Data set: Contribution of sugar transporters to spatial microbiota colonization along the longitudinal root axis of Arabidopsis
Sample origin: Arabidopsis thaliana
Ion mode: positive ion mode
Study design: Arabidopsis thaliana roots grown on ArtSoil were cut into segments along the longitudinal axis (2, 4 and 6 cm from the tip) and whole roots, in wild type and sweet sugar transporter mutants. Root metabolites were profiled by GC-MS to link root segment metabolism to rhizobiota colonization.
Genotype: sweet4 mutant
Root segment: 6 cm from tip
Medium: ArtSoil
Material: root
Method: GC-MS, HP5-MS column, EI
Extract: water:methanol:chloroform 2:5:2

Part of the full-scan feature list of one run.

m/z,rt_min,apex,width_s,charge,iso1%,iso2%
171.1,5.12,6.6e5,1,1,18,8
186.1,5.12,4.1e4,1,1,20,9
155.0,5.12,1.9e4,1,-,-,-
64.0,5.12,1.9e4,1,-,-,-
151.0,5.12,2.2e5,1,1,14,8
258.0,5.12,5.0e4,1,1,19,8
204.1,5.12,4.5e4,1,1,20,10
131.0,5.12,4.2e4,2,-,-,-
66.0,5.12,3.0e4,2,-,-,-
184.0,5.31,3.1e5,1,1,11,4
77.0,5.31,2.6e5,2,-,-,-
134.0,5.31,2.5e5,2,1,10,4
214.0,5.31,1.6e5,1,1,11,-
229.1,5.31,6.1e4,1,1,15,6
103.0,5.31,5.5e4,1,-,-,-
143.0,5.31,4.2e4,1,1,9,5
140.0,5.31,2.9e4,1,1,7,-
120.0,5.31,2.1e4,1,1,14,8
73.1,5.34,4.0e5,2,1,10,21
200.1,5.34,3.7e5,1,1,13,4
108.0,5.34,4.8e4,1,1,11,-
89.0,5.34,4.4e4,1,-,-,-
199.0,5.34,3.4e4,1,-,-,-
88.1,5.34,3.2e4,1,-,-,-
80.0,5.34,2.7e4,1,-,-,-
81.0,5.34,1.9e4,1,-,-,-
147.1,5.36,3.9e5,2,1,16,8
191.1,5.36,5.3e4,1,1,19,10
103.0,5.36,3.5e4,1,-,-,-
66.0,5.36,2.3e4,2,-,-,-
281.0,5.38,9.1e4,1,1,28,18
221.1,5.38,8.8e4,1,1,24,13
263.1,5.38,2.4e4,1,1,26,-
132.1,5.44,2.4e4,1,-,-,-
85.1,5.48,1.8e4,1,-,-,-
71.1,5.49,2.4e4,1,-,-,-
113.0,5.55,3.8e4,2,1,12,-
281.0,5.61,3.3e4,1,1,28,23
71.1,5.73,3.2e4,2,-,-,-
102.1,5.79,5.2e4,4,-,-,-
